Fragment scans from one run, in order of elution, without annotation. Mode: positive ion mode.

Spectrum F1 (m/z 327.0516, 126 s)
mz	84.9603	110.9763	128.9878	143.0071	155.0022	164.9978	166.0883	183.0088	189.0065	196.0640	200.9783	201.0201	211.0029	219.0298	220.0317	229.0157	237.0412	247.0229	255.0275	264.1237	265.0867	269.0442
Intensity	71	237	61	37	51	508	56	999	46	55	47	952	63	987	59	141	40	51	72	51	48	43

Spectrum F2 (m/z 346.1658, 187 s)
mz	84.0830	86.0992	101.0607	102.0565	110.0729	116.0712	129.1048	136.0770	168.0842	184.0774	185.0846	186.0928	198.0914	246.1136	247.1153	256.1348	284.1294	285.1367	286.1420	287.1460	344.1873	346.1658
Intensity	42	38	63	26	34	36	34	30	43	91	166	178	30	170	29	30	281	999	251	43	26	940

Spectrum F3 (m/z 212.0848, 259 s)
mz	72.0830	79.0573	84.9609	91.0574	103.0545	105.0462	107.0503	108.0538	121.0660	131.0496	148.0769	149.0613	160.0759	186.0238	187.0082	194.0760	202.1269	203.0814	204.0342	205.0192	206.0212	212.0836
Intensity	114	61	88	96	99	168	999	89	396	79	388	220	75	338	843	66	80	112	563	991	91	184

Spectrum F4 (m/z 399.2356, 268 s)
mz	84.0798	121.0625	130.0682	149.1003	171.1173	201.0897	201.1154	207.1201	234.1503	250.1027	250.1406	290.2122	361.2860	362.2867	364.2864	379.2542	379.2893	381.2353	381.2652	397.2237	397.2592	399.2349
Intensity	60	50	81	55	53	57	57	50	55	50	57	60	91	53	71	79	115	69	74	245	547	999

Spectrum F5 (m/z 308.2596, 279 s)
mz	105.0713	107.0859	110.0718	136.0774	145.1040	178.1233	179.1326	192.1381	205.0789	206.0872	207.0902	232.0642	234.0768	235.0857	262.2180	263.0822	264.0865	281.0955	290.2125	291.0818	291.2126	306.2044
Intensity	34	40	49	84	73	48	119	54	40	141	91	35	41	73	166	999	229	97	804	31	117	102

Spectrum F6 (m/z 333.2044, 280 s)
mz	105.0701	107.0504	110.0717	119.0859	121.1020	131.0875	133.1048	145.0641	145.1035	147.0807	147.1161	155.0894	161.0965	162.0570	185.1350	211.0768	213.1645	253.0893	271.0919	272.2033	302.1631	331.2101
Intensity	740	539	476	451	464	607	644	591	654	710	638	473	551	442	476	821	532	778	510	881	999	519

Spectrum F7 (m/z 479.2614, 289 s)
mz	109.1015	110.0723	125.0966	135.1185	136.0628	145.1020	147.1209	152.0590	156.0779	157.0838	158.0640	159.1179	180.1017	251.1266	251.1791	252.1315	269.0932	423.2918	434.3019	476.3033	476.3436	477.2878
Intensity	31	251	44	60	38	32	44	84	368	39	41	59	56	999	32	104	32	33	69	67	42	151

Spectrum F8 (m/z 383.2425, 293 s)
mz	72.0833	107.0492	109.1013	133.1036	139.1137	145.1044	147.1173	159.1183	211.1471	229.2000	258.1930	259.0882	265.1615	273.1044	306.2102	349.2496	363.2642	363.3020	381.1804	381.2249	381.2705	383.2413
Intensity	62	56	69	51	58	63	64	74	54	84	51	79	52	50	49	81	136	178	111	911	745	999

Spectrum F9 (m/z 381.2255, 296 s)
mz	109.1044	119.0860	123.0482	133.1033	135.0828	143.0871	151.1127	157.1064	202.1243	275.1284	292.2197	293.2044	337.0796	349.2455	355.0876	363.2650	364.3068	373.1050	379.2104	379.2430	379.2968	381.2263
Intensity	55	50	30	38	37	44	38	29	32	38	31	34	33	32	34	80	31	45	128	133	30	999

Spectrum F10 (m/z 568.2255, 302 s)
mz	355.2646	393.2116	394.2168	411.2218	412.2250	429.2325	430.2361	445.2259	447.2434	448.2461	465.2536	491.1783	492.1826	509.1892	510.1910	511.1879	527.1994	528.2033	529.2001	545.2100	546.2136	547.2104
Intensity	44	146	41	381	98	391	110	26	389	103	72	114	28	230	60	25	999	274	90	309	79	26

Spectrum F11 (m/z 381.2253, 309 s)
mz	81.0680	119.0844	133.1001	143.0876	145.1018	147.1209	161.0969	213.1274	275.1251	341.1648	344.2586	361.2268	361.2830	362.2579	363.2185	363.3034	379.2360	379.2964	381.2249
Intensity	18	19	20	17	18	17	22	22	17	34	34	17	19	29	17	24	39	78	999

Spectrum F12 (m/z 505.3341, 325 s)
mz	95.0876	119.0878	121.1024	133.1031	135.1180	145.1025	147.1180	149.1335	159.1187	161.1345	173.1333	175.1504	187.1493	201.1666	245.1559	312.1951	355.2653	373.2747	447.2415	465.2499	503.3342	505.3350
Intensity	56	45	57	57	71	50	67	48	74	49	81	57	73	49	57	45	92	48	85	82	77	999

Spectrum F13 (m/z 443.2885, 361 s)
mz	105.0701	107.0864	109.1028	121.1006	133.1013	135.1176	145.1004	147.1174	149.1316	153.1003	159.1191	161.1331	175.1489	187.1483	189.1642	199.1479	203.1818	369.2793	425.2744	429.2341	441.2820	443.2882
Intensity	20	27	25	21	46	46	34	50	18	44	22	52	28	18	21	23	41	20	27	24	47	999

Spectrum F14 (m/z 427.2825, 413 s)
mz	95.0868	106.0498	107.0858	109.1027	119.0885	121.1029	133.1018	135.1171	145.0625	147.1186	149.0998	149.1337	159.1200	161.1329	163.1466	173.1317	175.1501	177.1653	189.1661	199.1495	425.3400	427.2829
Intensity	66	59	98	78	49	40	91	135	76	65	49	65	48	80	50	58	61	47	50	70	43	999

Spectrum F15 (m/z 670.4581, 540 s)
mz	117.0929	175.1339	670.4578
Intensity	67	52	999

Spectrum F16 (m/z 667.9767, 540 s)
mz	117.0959
Intensity	999

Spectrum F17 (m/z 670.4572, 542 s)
mz	117.0923	670.4549
Intensity	45	999

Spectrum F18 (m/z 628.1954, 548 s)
mz	73.0480	167.0573	207.0335	223.0647	224.0659	225.0444	267.0006	281.0516	285.0106	286.0101	297.0815	299.0621	300.0625	341.0193	355.0706	356.0699	357.0683	359.0286	360.0303	371.1017	373.0989	429.0879
Intensity	84	67	61	511	107	226	127	163	296	82	83	425	129	108	999	330	178	215	65	212	61	85

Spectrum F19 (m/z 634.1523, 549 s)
mz	73.0495	223.0654	224.0635	225.0615	226.0553	226.9551	227.0440	282.0580	285.0080	287.0084	299.0604	300.0653	301.0623	302.0606	356.0710	357.0683	358.0704	359.0630	361.0280	373.1099	374.1003	634.1527
Intensity	129	217	123	130	84	89	96	117	104	162	121	89	192	184	319	410	296	119	127	86	122	999

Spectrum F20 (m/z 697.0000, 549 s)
mz	117.0917	175.1337	233.1725	313.2039	693.4554	694.4592
Intensity	984	977	714	999	631	901

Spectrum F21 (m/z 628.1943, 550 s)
mz	73.0481	149.0469	223.0641	224.0662	225.0444	266.9999	281.0526	282.0550	285.0099	286.0092	297.0843	299.0632	300.0632	341.0209	355.0702	356.0705	357.0694	359.0298	371.1018	372.1013	373.0981	429.0870
Intensity	74	67	598	96	234	131	173	79	411	87	86	491	124	66	999	324	189	217	227	76	80	101

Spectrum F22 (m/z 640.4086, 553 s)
mz	87.0455	312.2990	528.8010	617.4047	617.9155	637.1376	638.1519	640.4117
Intensity	123	37	33	74	55	40	35	999

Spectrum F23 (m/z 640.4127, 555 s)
mz	87.0469	311.2961	617.4100	640.4099
Intensity	102	38	47	999

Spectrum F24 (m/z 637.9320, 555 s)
mz	87.0454	311.2928	322.8661	390.8515	617.4073	617.9105	635.1527
Intensity	999	303	318	285	644	533	710

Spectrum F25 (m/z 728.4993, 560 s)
mz	117.0904	233.1761	563.3843	725.4922	725.8296	726.1603	726.5227	728.4995
Intensity	62	34	33	73	70	55	33	999

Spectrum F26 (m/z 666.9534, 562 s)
mz	87.0462	158.9689	200.1224	533.3314	646.4208	663.4751	664.7717
Intensity	999	283	287	393	713	283	290

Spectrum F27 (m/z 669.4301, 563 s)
mz	87.0454	88.0491	646.4341	646.9405	669.4319
Intensity	201	42	82	81	999

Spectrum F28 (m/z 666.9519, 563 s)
mz	87.0455	203.1302	261.1707	646.4274	646.9349
Intensity	999	283	286	666	315

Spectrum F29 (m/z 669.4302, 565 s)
mz	87.0451	533.3241	646.4302	646.9274	647.4261	669.4330
Intensity	140	39	74	52	34	999

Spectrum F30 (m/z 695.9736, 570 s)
mz	87.0470	675.9613
Intensity	999	262

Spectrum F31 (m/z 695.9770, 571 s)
mz	87.0455	175.1336	203.1287	226.9566
Intensity	999	362	637	304

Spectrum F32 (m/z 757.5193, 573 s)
mz	117.0918	186.1242	233.1777	506.3351	757.5204
Intensity	60	39	35	27	999

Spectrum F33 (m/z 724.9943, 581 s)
mz	87.0456	175.1342	203.1299	204.1315	261.1736	342.2049	704.9673
Intensity	999	235	352	210	221	207	255

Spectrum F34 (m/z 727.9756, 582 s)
mz	87.0457	200.1225	203.1307	704.4812	725.4980	725.8294	727.9771
Intensity	146	38	82	36	105	53	999

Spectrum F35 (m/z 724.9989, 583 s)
mz	87.0460	233.1686	704.9729
Intensity	999	287	284

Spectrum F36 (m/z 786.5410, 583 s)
mz	117.0946	157.1042	175.1349	186.1275	233.1781	447.2946	621.4088	679.4622	783.8782	784.5406	786.5386
Intensity	87	55	84	37	57	61	39	55	47	42	999

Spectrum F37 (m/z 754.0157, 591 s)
mz	87.0448	117.0923	175.1326	203.1295	229.1434	261.1732	733.9996	751.5035
Intensity	999	149	144	341	135	306	183	232

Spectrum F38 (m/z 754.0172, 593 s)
mz	87.0462	203.1283	233.1766	444.7743	733.4833
Intensity	999	374	178	160	275

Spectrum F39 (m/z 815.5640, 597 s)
mz	87.0473	115.0756	117.0928	157.1249	175.1354	186.1253	233.1736	244.1718	389.2509	447.2862	505.3331	563.3793	564.3895	621.4158	679.4595	737.4942	815.5640
Intensity	32	31	97	44	44	40	37	26	27	31	53	52	23	35	44	47	999

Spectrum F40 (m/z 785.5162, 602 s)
mz	87.0454	115.0760	200.1214	203.1307	417.2516	785.5157
Intensity	208	28	36	86	70	999

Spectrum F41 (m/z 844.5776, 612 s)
mz	99.0825	115.0800	117.0911	175.1313	186.1249	215.1493	233.1733	313.2062	389.2485	445.2838	447.2994	505.3362	506.3322	563.3748	621.4242	622.4294	679.4704	680.4616	737.5077	795.5601	841.9192	844.5826
Intensity	47	35	62	58	41	29	55	30	65	33	28	73	30	38	47	34	41	38	28	42	40	999

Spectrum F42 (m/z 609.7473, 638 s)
mz	117.0952	158.9669	313.1958	351.2277	380.2430	389.2506	409.2660	438.2859	447.2997	467.3166	467.8080	505.3342	525.3573	525.8637	563.3826	609.7495
Intensity	31	37	32	48	27	77	39	29	43	29	27	39	30	32	28	999

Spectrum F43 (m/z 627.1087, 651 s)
mz	90.9775	117.0907	158.9669	216.9227	218.9192	226.9500	281.0591	331.2074	355.0656	380.2467	389.2535	409.2669	409.7675	438.2899	447.2908	505.3264	525.3499	563.3831	621.4185	624.0308	624.4297	625.0435
Intensity	282	185	671	420	163	482	172	233	183	271	423	240	189	165	568	345	196	224	275	999	181	180

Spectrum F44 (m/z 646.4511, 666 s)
mz	81.0346	90.9714	157.1239	158.9633	186.1245	226.9510	380.2429	389.2542	409.2798	438.2884	467.3114	496.3352	496.8310	505.3383	525.3564	554.3746	563.3705	621.4160
Intensity	472	379	487	753	704	640	704	999	492	689	586	817	586	679	399	507	841	910

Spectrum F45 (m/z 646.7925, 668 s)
mz	117.0932	158.9662	186.1288	226.9503	233.1802	273.1880	313.1971	351.2249	380.2441	389.2500	409.2686	429.2860	438.2833	438.7928	447.2964	496.3325	505.3350	525.3454	525.8477	563.3765	621.4196	622.4319
Intensity	999	323	473	551	302	291	491	302	637	637	480	327	469	348	540	711	842	302	409	572	917	359

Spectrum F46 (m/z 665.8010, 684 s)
mz	87.0441	90.9771	117.0928	157.1207	158.9654	163.0013	175.1306	203.1284	226.9522	332.2129	389.2596	409.2679	438.2848	438.7832	447.2970	448.2982	467.3110	503.3281	563.3696	663.4254
Intensity	124	195	111	95	696	113	97	107	999	123	114	102	270	113	241	119	168	99	180	254

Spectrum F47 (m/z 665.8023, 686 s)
mz	90.9779	117.0924	158.9642	175.1335	186.1242	226.9516	313.1961	351.2299	380.2461	380.7486	389.2396	409.2654	409.7781	438.2913	447.2962	448.2986	496.3300	505.3324	525.3566	563.3782	621.4122	663.4363
Intensity	142	124	645	166	151	999	94	105	163	118	141	141	96	150	183	91	157	242	102	125	137	156

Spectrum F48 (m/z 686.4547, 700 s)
mz	87.0457	90.9816	117.0918	158.9635	226.9531	380.2459	394.2493	447.2899	496.3416	667.4564	667.7915	668.1336	670.7847	683.4474	686.4539
Intensity	111	57	67	96	222	51	57	54	55	105	147	108	51	53	999

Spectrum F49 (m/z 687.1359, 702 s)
mz	87.0464	90.9787	158.9641	203.1281	226.9527	438.2876	438.7992	447.2958	467.8110	505.3414	525.3499	563.3687	667.4604	667.7877	668.1255	668.4570	671.1172	684.4487	685.4349	687.1333
Intensity	159	53	103	41	132	63	43	41	46	51	45	64	121	109	61	42	37	41	162	999

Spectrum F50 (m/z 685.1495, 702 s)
mz	87.0458	90.9804	117.0929	158.9677	203.1284	226.9520	448.3038	496.3220	505.3338	525.3543	563.3826	621.4241	667.4673	679.4630	683.4406
Intensity	484	390	631	682	245	999	248	280	453	298	251	459	443	336	255

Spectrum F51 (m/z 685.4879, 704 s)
mz	87.0467	90.9796	107.9670	117.0923	158.9645	226.9546	233.1758	389.2536	438.7938	452.2874	467.3110	505.3391	612.9188	621.4327	667.4480	670.7866	679.4630	680.4756
Intensity	216	235	243	390	999	775	349	366	265	248	423	328	248	407	224	237	349	257

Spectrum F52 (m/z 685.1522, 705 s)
mz	87.0459	115.0754	117.0953	158.9669	175.0330	175.1307	226.9525	243.9409	380.2476	409.2712	438.2843	447.2937	467.3177	496.3356	505.3351	554.8735	555.3712	563.3688	612.4177	621.4285	667.8028	679.4584
Intensity	695	352	307	999	288	336	909	410	381	464	461	753	573	410	285	359	310	362	388	413	298	323

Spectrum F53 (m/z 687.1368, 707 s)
mz	87.0454	90.9765	117.0917	157.1084	158.9625	216.9201	226.9520	380.2432	389.2529	409.2680	438.2860	447.2905	467.3112	467.8146	496.3319	496.8295	525.8554	563.3746	621.4196	679.4620	685.4277	687.1378
Intensity	54	29	34	25	30	24	31	31	34	49	38	34	33	26	25	24	38	40	26	42	48	999

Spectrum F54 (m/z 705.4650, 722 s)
mz	87.0466	90.9787	158.9654	162.9992	203.1263	226.9525	227.9591	230.9865	294.9397	298.9702	362.9272	380.2454	389.2513	438.2862	467.3010	481.3051	505.3366	686.8071	687.1381	687.4667	690.1426	705.4679
Intensity	165	123	325	104	46	999	73	45	64	51	85	45	41	38	48	39	41	78	172	70	63	833

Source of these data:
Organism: Mus musculus
Instrument: maXis
Preparation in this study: C18 reversed-phase UHPLC, Bruker maXis Impact QTOF, positive polarity LC-MS/MS.
This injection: method: C18 reversed-phase UHPLC, positive mode, maXis Impact
Project: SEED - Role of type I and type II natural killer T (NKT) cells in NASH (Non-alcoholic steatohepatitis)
